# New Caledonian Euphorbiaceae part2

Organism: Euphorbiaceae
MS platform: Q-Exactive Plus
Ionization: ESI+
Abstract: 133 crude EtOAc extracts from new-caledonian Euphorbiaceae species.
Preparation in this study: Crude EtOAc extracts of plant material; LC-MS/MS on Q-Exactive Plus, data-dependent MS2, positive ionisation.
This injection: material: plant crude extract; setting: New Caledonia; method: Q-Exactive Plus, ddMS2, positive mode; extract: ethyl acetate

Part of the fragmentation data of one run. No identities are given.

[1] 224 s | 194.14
121.0553;75 / 120.0527;1000 / 119.0494;523 / 101.0793;44 / 100.0760;58 / 72.0450;41

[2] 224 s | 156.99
133.9747;128 / 126.9554;68 / 125.0026;1000 / 115.9643;760 / 106.9923;924 / 97.0080;323 / 92.9485;81 / 78.9975;177 / 74.9381;240 / 53.9398;48

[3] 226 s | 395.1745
311.1168;469 / 182.1536;169 / 98.0967;1000 / 96.0809;42

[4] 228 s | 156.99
133.9746;145 / 133.0345;55 / 126.9554;57 / 125.0025;1000 / 115.9642;891 / 106.9922;896 / 97.0079;311 / 92.9484;76 / 78.9975;173 / 74.9380;261

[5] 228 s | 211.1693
188.9252;185 / 175.1478;238 / 135.1167;434 / 133.1009;132 / 123.1167;138 / 119.0857;153 / 107.0857;1000 / 105.0700;375 / 95.0856;188 / 71.0497;571

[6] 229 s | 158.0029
146.9612;64 / 135.9452;111 / 128.9507;234 / 125.0025;979 / 117.9595;79 / 115.9642;142 / 106.9921;1000 / 97.0079;297 / 78.9975;194 / 55.9350;183

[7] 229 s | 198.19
166.0577;312 / 165.0544;1000

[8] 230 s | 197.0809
166.0577;198 / 165.0544;1000

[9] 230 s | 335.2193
335.2185;1000 / 253.0638;17 / 208.9109;17 / 197.9306;17 / 183.0646;20 / 164.1155;39 / 163.1114;81 / 148.0836;80 / 147.0802;273 / 50.9021;16

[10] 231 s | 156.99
133.9746;147 / 126.9555;67 / 125.0026;1000 / 115.9642;799 / 106.9922;882 / 97.0079;326 / 92.9484;85 / 78.9975;178 / 74.9380;253

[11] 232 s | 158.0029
135.9452;105 / 128.9508;221 / 125.0026;849 / 117.9596;66 / 115.9642;135 / 106.9922;1000 / 102.0916;162 / 97.0079;274 / 78.9975;206 / 55.9351;167

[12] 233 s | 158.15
158.1538;525 / 135.9453;141 / 128.9508;290 / 125.0026;968 / 117.9596;89 / 106.9922;1000 / 102.0916;250 / 97.0079;284 / 78.9975;196 / 55.9351;234

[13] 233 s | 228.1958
212.0648;228 / 175.1477;214 / 109.1014;678 / 97.1016;241 / 95.0859;1000 / 83.0860;476 / 81.0704;505 / 69.0706;222 / 67.0548;374 / 55.0549;218

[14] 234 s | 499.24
253.1187;71 / 233.0822;91 / 193.0487;86 / 155.0697;133 / 79.0218;57 / 63.9109;1000

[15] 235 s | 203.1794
203.1793;1000 / 147.1167;639 / 133.1011;404 / 119.0856;588 / 109.1014;482 / 107.0857;390 / 105.0701;351 / 95.0859;639 / 84.9602;286 / 81.0703;268

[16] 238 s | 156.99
133.9745;150 / 126.9553;56 / 125.0025;1000 / 115.9642;776 / 106.9922;897 / 102.0917;55 / 97.0079;310 / 92.9484;82 / 78.9974;162 / 74.9380;242

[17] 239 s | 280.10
280.0963;993 / 220.0598;179 / 219.0566;1000 / 202.0485;75 / 201.0461;305 / 149.0232;158 / 65.0073;58

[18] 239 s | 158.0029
135.9451;100 / 128.9506;225 / 125.0024;911 / 117.9595;68 / 115.9641;150 / 106.9921;1000 / 102.0916;86 / 97.0078;275 / 78.9974;199 / 55.9350;173

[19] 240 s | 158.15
158.1536;193 / 135.9451;142 / 128.9506;272 / 125.0024;1000 / 117.9594;80 / 106.9921;971 / 102.0915;91 / 97.0078;328 / 78.9974;188 / 55.9350;219

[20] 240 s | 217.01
157.0107;1000 / 139.0000;77 / 61.0112;131

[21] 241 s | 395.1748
311.1167;526 / 182.1539;168 / 98.0967;1000

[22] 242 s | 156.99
133.9745;155 / 126.9554;45 / 125.0025;1000 / 115.9641;823 / 106.9921;871 / 97.0078;313 / 92.9484;80 / 78.9974;184 / 74.9380;243

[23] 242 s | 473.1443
473.1440;66 / 429.1169;202 / 386.0959;76 / 385.0911;533 / 359.0755;289 / 342.0695;61 / 341.0649;544 / 193.0493;544 / 175.0387;151 / 149.0231;1000

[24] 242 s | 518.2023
366.7690;68 / 312.8888;67 / 284.1345;67 / 182.8992;56 / 143.9435;60 / 125.1091;65 / 63.9171;1000

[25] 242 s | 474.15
429.1177;182 / 386.0949;173 / 385.0912;398 / 359.0757;250 / 342.0684;157 / 341.0651;433 / 193.0493;496 / 175.0389;130 / 150.0264;106 / 149.0232;1000

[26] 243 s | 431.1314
431.1309;1000 / 294.2753;58 / 226.7379;51 / 79.0265;48 / 64.0487;45

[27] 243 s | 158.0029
135.9452;96 / 128.9507;208 / 125.0025;884 / 117.9595;77 / 115.9642;164 / 106.9921;1000 / 102.0916;70 / 97.0079;283 / 78.9975;205 / 55.9351;168

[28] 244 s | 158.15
158.1537;144 / 146.9611;71 / 135.9451;129 / 128.9507;269 / 125.0025;971 / 117.9595;109 / 106.9921;1000 / 97.0078;292 / 78.9974;198 / 55.9350;223

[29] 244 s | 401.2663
401.2669;1000 / 323.9086;105 / 272.2515;54 / 223.0241;56 / 115.8741;51 / 57.0706;81

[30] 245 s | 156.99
133.9745;163 / 126.9554;54 / 125.0025;1000 / 115.9642;943 / 106.9921;885 / 97.0079;303 / 92.9484;82 / 78.9975;162 / 74.9380;310
